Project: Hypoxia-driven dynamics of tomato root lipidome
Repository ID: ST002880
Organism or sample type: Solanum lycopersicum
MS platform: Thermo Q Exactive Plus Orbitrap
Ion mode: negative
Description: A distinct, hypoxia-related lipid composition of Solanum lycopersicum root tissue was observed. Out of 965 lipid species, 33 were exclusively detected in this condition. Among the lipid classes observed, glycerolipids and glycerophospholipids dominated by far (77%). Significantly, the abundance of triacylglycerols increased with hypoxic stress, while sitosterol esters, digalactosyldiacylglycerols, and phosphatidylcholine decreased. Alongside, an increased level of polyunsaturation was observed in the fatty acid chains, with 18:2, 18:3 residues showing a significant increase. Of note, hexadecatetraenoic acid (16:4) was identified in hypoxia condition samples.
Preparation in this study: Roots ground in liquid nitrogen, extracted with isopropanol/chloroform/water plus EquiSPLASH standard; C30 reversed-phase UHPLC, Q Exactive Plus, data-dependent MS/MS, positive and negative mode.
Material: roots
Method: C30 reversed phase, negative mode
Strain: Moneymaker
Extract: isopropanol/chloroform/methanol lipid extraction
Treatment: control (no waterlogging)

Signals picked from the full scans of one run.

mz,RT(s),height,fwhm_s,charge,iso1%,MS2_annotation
112.9843,820,2.5e7,38,1,2,
158.9745,820,1.8e7,39,1,3,
144.9224,820,1.0e7,22,-,-,
132.9223,820,5.6e6,26,1,0,
159.9747,820,2.0e6,27,1,9,
115.9194,822,1.7e7,22,1,0,
116.9272,822,9.6e6,26,1,0,
100.9322,822,4.1e6,22,-,-,
212.9104,822,1.2e6,19,-,-,
145.9226,822,1.2e6,22,1,9,
156.9801,822,8.9e5,44,-,-,
113.9249,822,7.9e5,22,-,-,
133.9224,822,6.5e5,26,1,9,
116.9196,824,1.8e6,10,1,7,
117.9350,824,1.2e6,35,-,-,
258.9009,824,1.1e6,18,-,-,
200.8583,824,5.7e5,19,-,-,
759.5188,827,1.7e6,17,1,44,PG 35:2; C41H77O10P [M-H]-
752.5242,827,7.6e5,13,1,49,PE 37:4; C42H76NO8P [M-H]-
726.5087,830,1.3e6,15,1,46,PE 35:3; C40H74NO8P [M-H]-
802.5611,840,2.1e7,14,1,47,
132.9223,840,1.1e6,6,-,-,
100.9322,842,7.4e5,3,-,-,
786.5298,845,4.1e6,12,1,48,
961.6110,845,1.6e6,9,1,58,
823.5584,845,1.3e6,10,1,53,
112.9842,850,1.7e7,6,-,-,
100.9322,850,1.3e6,9,-,-,
835.5349,852,5.6e5,12,1,49,PI 34:1; C43H81O13P [M-H]-
828.5768,853,5.2e6,13,1,50,
575.5389,854,1.6e7,13,1,37,
643.5264,854,2.7e6,13,1,37,
132.9223,854,2.1e6,13,-,-,
574.5328,855,9.6e5,12,-,-,
689.5166,856,1.9e6,16,1,49,
671.4664,857,1.9e6,24,1,41,
100.9322,860,2.4e6,21,-,-,
116.9196,862,1.1e6,15,1,8,
117.9350,862,7.7e5,10,-,-,
212.9104,862,5.6e5,13,-,-,
797.6050,864,1.4e6,14,1,47,
721.5032,870,1.0e6,17,1,45,PG 32:0; C38H75O10P [M-H]-
116.9196,874,7.8e5,14,-,-,
714.5086,875,3.6e7,14,1,43,PE 34:2; C39H74NO8P [M-H]-
747.5189,880,6.0e5,13,1,47,PG 34:1; C40H77O10P [M-H]-
740.5244,884,2.1e6,11,1,45,PE 36:3; C41H76NO8P [M-H]-
816.5767,885,8.5e6,12,1,49,PC 35:2; C43H82NO8P [M+HCOO]-
116.9196,889,5.7e5,6,-,-,
800.5456,891,7.8e5,13,1,49,
828.5768,892,7.4e5,11,1,46,
975.6268,892,6.2e5,10,1,58,
842.5923,899,1.8e6,11,1,50,
709.5525,900,3.0e6,11,1,42,
766.5399,907,5.6e5,10,1,48,
113.9876,909,6.0e5,24,-,-,
116.9272,910,8.7e6,31,-,-,
116.9196,910,1.6e6,21,-,-,
258.9009,910,8.8e5,14,-,-,
113.9249,910,7.3e5,24,-,-,
735.5190,913,8.7e5,13,1,47,PG 33:0; C39H77O10P [M-H]-
728.5242,921,1.2e7,13,1,45,PE 35:2; C40H76NO8P [M-H]-
740.5244,926,9.4e5,11,1,47,PE 36:3; C41H76NO8P [M-H]-
799.5584,933,1.2e6,11,1,51,
804.5767,938,4.2e6,13,1,47,
830.5925,952,2.0e6,13,1,51,PC 36:2; C44H84NO8P [M+HCOO]-
113.9876,953,6.4e5,19,-,-,
116.9272,960,1.1e7,22,-,-,
117.9350,962,1.5e6,30,-,-,
113.9249,962,9.8e5,30,-,-,
133.9224,962,7.0e5,32,-,-,
144.9224,963,1.2e7,30,1,1,
116.9196,963,2.0e6,27,-,-,
212.9104,963,2.0e6,27,-,-,
258.9009,963,1.5e6,14,-,-,
145.9226,963,1.4e6,30,1,10,
200.8583,963,8.3e5,14,-,-,
118.9229,963,6.6e5,29,-,-,
142.9279,963,6.1e5,26,-,-,
101.9324,963,5.8e5,30,1,7,
100.9322,965,4.5e6,26,-,-,
716.5243,973,1.5e6,13,1,46,PE 34:1; C39H76NO8P [M-H]-
830.5925,978,4.2e6,13,1,49,PC 36:2; C44H84NO8P [M+HCOO]-
818.5926,984,1.8e6,11,1,53,
116.9198,992,1.4e6,11,-,-,
134.8935,994,7.8e5,21,-,-,
258.9009,996,1.9e6,18,-,-,
200.8583,996,9.6e5,18,-,-,
116.9196,999,1.8e6,13,-,-,
100.9322,1001,3.9e6,24,-,-,
117.9350,1002,1.3e6,32,-,-,
118.9229,1002,6.0e5,21,-,-,
116.9196,1010,1.7e6,16,-,-,
956.6757,1010,7.2e5,11,1,65,
742.5402,1013,4.6e6,13,1,45,
100.9322,1015,3.4e6,6,-,-,
100.9322,1021,4.5e6,6,-,-,
730.5401,1021,7.9e5,10,1,40,PE 35:1; C40H78NO8P [M-H]-
142.9279,1021,6.1e5,50,-,-,
113.9876,1021,6.0e5,129,-,-,
116.9196,1023,2.1e6,8,-,-,
116.9272,1037,1.1e7,58,-,-,
100.9322,1037,4.5e6,18,-,-,
814.5611,1041,7.0e5,14,1,52,C44H82NO10P [M-H]-
116.9196,1044,2.1e6,42,-,-,
133.9224,1044,7.3e5,213,-,-,
101.9324,1044,6.0e5,271,-,-,
115.9194,1045,1.8e7,273,-,-,
145.9226,1050,1.4e6,269,1,12,
113.9249,1055,9.2e5,26,-,-,
113.9249,1061,8.7e5,6,-,-,
142.9279,1061,6.6e5,13,-,-,
113.9249,1066,8.2e5,13,-,-,
768.5556,1068,8.9e5,11,1,47,PE 38:3; C43H80NO8P [M-H]-
832.6082,1079,8.3e5,11,1,48,
116.9196,1081,1.9e6,26,-,-,
100.9322,1090,4.0e6,22,-,-,
258.9009,1090,1.9e6,80,-,-,
200.8583,1090,1.0e6,80,-,-,
156.9801,1090,9.5e5,276,-,-,
158.9745,1092,1.9e7,276,1,3,
159.9747,1092,2.2e6,276,1,10,
134.8935,1092,1.3e6,13,-,-,
860.6476,1095,9.7e5,18,1,48,C47H90NO12-
932.6758,1100,1.1e6,11,1,54,
142.9279,1106,5.9e5,42,-,-,
144.9224,1108,1.2e7,269,-,-,
132.9223,1108,6.3e6,274,-,-,
100.9322,1108,4.7e6,13,-,-,
113.9249,1108,8.6e5,103,-,-,
858.6237,1119,8.2e5,13,1,52,PC 38:2; C46H88NO8P [M+HCOO]-
113.9876,1121,6.3e5,32,-,-,
116.9198,1126,1.5e6,6,-,-,
100.9322,1130,4.2e6,18,-,-,
142.9279,1132,6.5e5,72,-,-,
116.9196,1134,1.9e6,26,-,-,
113.9876,1145,6.8e5,39,-,-,
842.6369,1146,6.8e5,10,1,49,C47H88NO11-
770.5712,1154,3.4e6,10,1,49,
100.9322,1164,4.0e6,13,-,-,
116.9196,1164,1.9e6,24,1,8,
116.9196,1175,1.9e6,8,-,-,
698.5948,1175,7.4e5,11,1,46,C41H80NO7-
100.9322,1178,4.2e6,27,-,-,
842.5922,1180,1.2e6,14,1,54,C46H86NO10P [M-H]-
116.9196,1183,1.8e6,18,-,-,
187.0969,1190,1.4e6,6,1,9,
145.0496,1190,1.1e6,6,1,5,
173.0811,1190,7.9e5,6,-,-,
117.0180,1190,6.4e5,6,-,-,
159.0653,1190,5.6e5,6,-,-,
116.9196,1204,1.8e6,16,-,-,
100.9322,1206,4.0e6,10,-,-,
796.5869,1209,1.7e6,11,1,46,PE 40:3; C45H84NO8P [M-H]-
116.9272,1215,1.2e7,217,-,-,
100.9322,1215,4.5e6,16,-,-,
212.9104,1215,2.3e6,154,-,-,
117.9350,1215,1.5e6,242,-,-,
117.9274,1215,1.4e6,271,-,-,
118.9229,1215,8.3e5,241,-,-,
114.9328,1215,6.0e5,269,-,-,
142.9279,1215,6.0e5,53,-,-,
116.9196,1217,2.1e6,22,-,-,
113.9249,1217,8.8e5,75,-,-,
784.5868,1225,1.7e6,11,1,53,PE 39:2; C44H84NO8P [M-H]-
682.5997,1230,1.8e6,10,1,47,
750.5871,1230,1.5e6,10,1,47,
796.5772,1230,1.0e6,10,1,54,
134.8935,1233,6.7e5,58,-,-,
113.9876,1233,6.4e5,16,-,-,
100.9322,1235,4.4e6,13,-,-,
116.9196,1235,2.1e6,19,-,-,
888.6788,1235,1.2e6,18,1,59,C49H94NO12-
870.6236,1244,5.6e5,11,1,51,
116.9196,1249,1.8e6,8,-,-,
856.6078,1249,6.5e5,13,1,57,C47H88NO10P [M-H]-
886.6552,1257,1.7e6,11,1,51,PC 40:2; C48H92NO8P [M+HCOO]-
113.9876,1257,7.3e5,27,-,-,
116.9196,1262,1.3e6,5,-,-,
117.9351,1268,1.3e6,34,-,-,
258.9009,1272,6.6e5,29,-,-,
116.9198,1273,1.7e6,13,-,-,
810.6023,1278,1.0e6,10,1,56,PE 41:3; C46H86NO8P [M-H]-
100.9322,1283,3.7e6,30,-,-,
116.9196,1283,1.8e6,18,-,-,
116.9198,1288,1.4e6,8,-,-,
870.6684,1288,8.2e5,11,1,56,C49H92NO11-
798.6026,1293,5.3e6,11,1,51,PE 40:2; C45H86NO8P [M-H]-
764.6029,1300,8.4e5,10,1,47,
696.6157,1302,1.1e6,10,1,52,
116.9196,1305,1.6e6,29,-,-,
258.9010,1305,6.8e5,26,-,-,
226.9783,1305,6.4e5,26,-,-,
113.9876,1307,6.8e5,30,-,-,
116.9197,1308,1.6e6,6,-,-,
113.9250,1308,6.5e5,59,-,-,
117.9351,1313,1.2e6,35,-,-,
870.6237,1315,6.6e5,13,1,51,C48H90NO10P [M-H]-
726.6262,1318,1.2e6,10,1,45,C43H84NO7-
794.6136,1318,8.1e5,10,1,46,
900.6709,1325,7.1e5,9,1,53,PC 41:2; C49H94NO8P [M+HCOO]-
339.2332,1336,1.7e6,106,-,-,
116.9196,1339,1.5e6,6,-,-,
117.9351,1339,1.1e6,14,-,-,
824.6183,1345,1.6e6,10,1,50,PE 42:3; C47H88NO8P [M-H]-
113.9876,1347,6.8e5,26,-,-,
158.9745,1349,1.4e7,64,-,-,
116.9196,1349,1.5e6,19,-,-,
117.9351,1350,1.1e6,10,-,-,
113.9250,1350,6.5e5,41,-,-,
812.6183,1360,3.7e6,9,1,51,PE 41:2; C46H88NO8P [M-H]-
116.9198,1360,8.5e5,9,-,-,
117.9351,1366,1.1e6,13,-,-,
118.9229,1366,5.6e5,14,-,-,
100.9322,1368,3.3e6,58,-,-,
778.6188,1369,2.0e6,8,1,51,
116.9199,1369,1.3e6,6,1,8,
824.6087,1369,1.2e6,10,1,60,
710.6313,1371,4.4e6,10,1,48,C43H84NO6-
113.9876,1371,7.0e5,27,-,-,
898.6552,1372,6.4e5,10,1,51,
369.2186,1374,1.9e6,353,-,-,C22H29N2O3-
116.9200,1376,1.1e6,6,-,-,
116.9196,1382,1.5e6,14,-,-,
117.9351,1382,1.2e6,19,-,-,
113.9876,1385,6.8e5,12,-,-,
914.6866,1389,1.3e6,10,1,58,PC 42:2; C50H96NO8P [M+HCOO]-
117.9350,1402,1.0e6,10,-,-,
113.9876,1402,6.9e5,16,-,-,
132.9223,1403,4.3e6,23,-,-,
100.9322,1403,3.2e6,16,-,-,
116.9196,1405,1.4e6,8,-,-,
226.9783,1406,5.7e5,49,1,4,
857.6519,1416,1.8e6,8,1,56,
831.6365,1422,6.4e5,9,1,55,
826.6338,1424,5.7e6,9,1,53,PE 42:2; C47H90NO8P [M-H]-
117.9350,1427,6.3e5,6,-,-,
113.9876,1427,5.9e5,9,-,-,
369.2186,1428,2.1e6,31,1,24,C22H29N2O3-
100.9322,1428,2.0e6,8,-,-,
339.2332,1428,1.8e6,32,1,27,
712.6469,1428,6.7e5,8,1,48,C43H86NO6-
158.9745,1433,1.0e7,27,1,3,
132.9223,1433,3.3e6,16,-,-,
117.9350,1433,8.1e5,10,-,-,
117.9274,1433,7.2e5,26,1,9,
116.9272,1435,6.7e6,26,-,-,
116.9196,1435,1.2e6,13,1,8,
724.6470,1436,1.0e6,8,1,55,C44H86NO6-
159.9747,1438,1.2e6,27,-,-,
144.9224,1439,6.2e6,26,1,1,
100.9322,1439,2.5e6,19,-,-,
145.9226,1439,6.7e5,26,1,12,
115.9194,1441,9.8e6,26,1,0,
212.9105,1441,1.4e6,21,-,-,
226.9782,1443,7.8e5,23,1,6,
116.9196,1444,1.2e6,14,-,-,
113.9876,1444,7.3e5,23,-,-,
871.6677,1453,6.5e5,7,1,64,
857.6520,1456,1.8e6,7,1,59,
845.6520,1456,6.4e5,7,1,51,
113.9876,1461,6.5e5,9,-,-,
132.9224,1464,2.1e6,9,-,-,
158.9746,1466,7.4e6,25,1,3,
115.9195,1466,6.3e6,25,1,0,
116.9273,1466,4.3e6,25,-,-,
100.9323,1466,1.5e6,24,-,-,
113.9877,1466,7.9e5,20,-,-,
116.9196,1466,7.4e5,25,1,9,
212.9106,1466,7.4e5,25,-,-,
117.9351,1466,5.7e5,25,-,-,
144.9225,1467,3.9e6,24,1,1,
159.9748,1467,8.1e5,25,1,11,
840.6496,1474,2.3e6,8,1,55,PE 43:2; C48H92NO8P [M-H]-
339.2333,1475,1.8e6,26,1,26,
132.9223,1478,2.2e6,16,-,-,
226.9783,1480,6.1e5,11,1,5,
871.6680,1486,6.0e5,15,1,56,
859.6678,1486,2.2e6,7,1,56,
115.9194,1493,5.7e6,22,-,-,
100.9323,1493,1.4e6,22,-,-,
113.9876,1496,8.1e5,25,-,-,
158.9746,1500,6.3e6,100,1,3,
116.9273,1500,4.0e6,22,-,-,
132.9223,1500,1.9e6,17,-,-,
212.9105,1500,1.0e6,16,-,-,
226.9783,1500,9.7e5,15,1,6,
116.9196,1500,6.5e5,20,1,8,
144.9225,1501,3.4e6,20,-,-,
159.9747,1501,7.4e5,24,1,12,
873.6835,1512,6.3e5,6,1,59,
854.6654,1513,1.8e6,7,1,54,PE 44:2; C49H94NO8P [M-H]-
113.9876,1518,7.5e5,8,-,-,
132.9223,1521,1.8e6,23,-,-,
248.9606,1531,6.3e5,10,1,7,
116.9196,1531,5.9e5,135,-,-,
226.9783,1533,1.0e6,23,-,-,
113.9877,1549,7.6e5,18,-,-,
132.9223,1550,1.5e6,31,-,-,
248.9606,1554,1.6e6,7,1,4,
113.9877,1562,7.9e5,28,-,-,
132.9224,1575,1.4e6,55,-,-,
248.9606,1589,6.3e6,6,1,5,
551.1994,1589,7.9e5,13,1,29,
197.9627,1589,7.2e5,6,-,-,
222.8780,1591,6.2e5,59,-,-,
113.9876,1614,7.7e5,13,-,-,
197.9627,1622,7.3e5,11,-,-,
248.9605,1624,6.7e6,10,1,4,
941.7460,1627,7.1e5,8,1,72,
113.9876,1632,6.9e5,11,-,-,
132.9223,1633,1.1e6,8,-,-,
943.7614,1654,5.7e5,6,1,63,
969.7773,1667,7.1e5,8,1,72,
969.7772,1679,5.7e5,7,1,65,
971.7929,1690,6.2e5,7,1,66,
113.9876,1694,7.5e5,63,-,-,
212.9105,1711,9.2e5,242,-,-,
248.9604,1716,1.3e7,96,1,4,
132.9223,1718,1.1e6,34,-,-,
154.9727,1718,5.5e5,102,-,-,
113.9876,1723,6.7e5,20,-,-,
100.9322,1729,7.5e5,162,-,-,
271.0161,1741,9.2e5,612,1,7,
132.9223,1746,9.6e5,11,-,-,
197.9626,1749,1.5e6,97,-,-,
290.8658,1760,5.6e5,428,-,-,
212.8492,1773,8.6e5,152,-,-,
210.8485,1778,6.0e5,149,-,-,
209.8494,1778,5.7e5,161,-,-,
415.2241,1801,9.2e5,443,-,-,
369.2185,1809,9.8e6,591,-,-,C22H29N2O3-
132.9222,1819,8.5e5,32,-,-,
370.2220,1822,2.4e6,441,-,-,
201.8015,1828,5.7e5,118,-,-,
132.9222,1830,7.8e5,24,-,-,
197.8073,1831,5.6e6,115,1,3,
195.8103,1831,4.4e6,115,-,-,
340.2365,1833,1.2e6,510,-,-,
339.2330,1846,4.6e6,620,-,-,
383.2594,1854,1.0e6,628,1,30,C25H35O3-
132.9222,1856,8.9e5,26,-,-,
299.9192,1864,7.2e5,430,-,-,
100.9322,1864,6.1e5,19,-,-,
273.8274,1875,5.9e5,165,-,-,
132.9222,1877,9.0e5,28,-,-,
116.9272,1880,2.3e6,86,-,-,
275.8242,1880,5.7e5,161,-,-,
132.9222,1888,8.1e5,24,-,-,
100.9322,1890,6.3e5,62,-,-,
112.9843,1911,4.0e7,426,-,-,
132.9222,1913,7.8e5,10,-,-,
100.9322,1934,5.8e5,16,-,-,
112.9842,1956,4.1e7,47,-,-,
116.9272,1961,2.1e6,71,-,-,
132.9222,1961,7.4e5,23,-,-,
132.9222,1981,7.1e5,10,-,-,
112.9842,1989,4.4e7,115,-,-,
226.9781,1989,3.1e6,612,-,-,
100.9322,1997,5.7e5,34,-,-,
132.9222,2005,6.7e5,16,-,-,
132.9222,2021,6.7e5,19,-,-,
116.9272,2028,1.8e6,45,-,-,
116.9272,2075,1.7e6,42,-,-,
132.9222,2086,6.4e5,15,-,-,
132.9222,2112,6.5e5,26,-,-,
113.9875,2119,1.0e6,347,-,-,
113.9875,2146,1.0e6,29,-,-,
113.9875,2180,1.0e6,34,-,-,
132.9222,2227,5.9e5,32,-,-,
437.2059,2232,9.1e5,462,-,-,
132.9222,2252,5.6e5,15,-,-,
112.9842,2300,4.6e7,232,1,2,
551.1988,2300,1.9e6,386,-,-,
231.9314,2300,1.4e6,10,-,-,
235.9258,2302,7.3e5,454,-,-,
180.9722,2304,2.3e6,6,1,3,
100.9322,2304,2.2e6,6,-,-,
236.9300,2304,9.1e5,110,1,3,
316.9479,2304,8.0e5,6,-,-,
116.9195,2304,6.9e5,5,-,-,
234.9292,2304,6.4e5,13,-,-,
233.9304,2304,5.9e5,41,-,-,
128.9583,2305,1.0e6,6,-,-,
116.9271,2309,2.8e7,25,-,-,
117.9273,2309,3.1e6,27,1,7,
117.9350,2309,2.4e6,19,-,-,
274.8959,2309,1.6e6,6,-,-,
160.9173,2309,1.5e6,13,-,-,
114.9327,2309,1.3e6,14,-,-,
100.9245,2309,1.1e6,13,1,6,
101.9323,2309,9.0e5,25,1,8,
156.9800,2309,8.4e5,54,1,5,
242.9057,2309,8.3e5,8,-,-,
118.9255,2309,7.8e5,27,-,-,
228.9055,2309,6.3e5,10,-,-,
131.9144,2309,6.1e5,21,1,10,
312.8364,2309,5.9e5,5,1,27,
144.9223,2310,1.9e7,45,-,-,
100.9322,2310,6.9e6,8,-,-,
258.9007,2310,5.6e6,32,-,-,
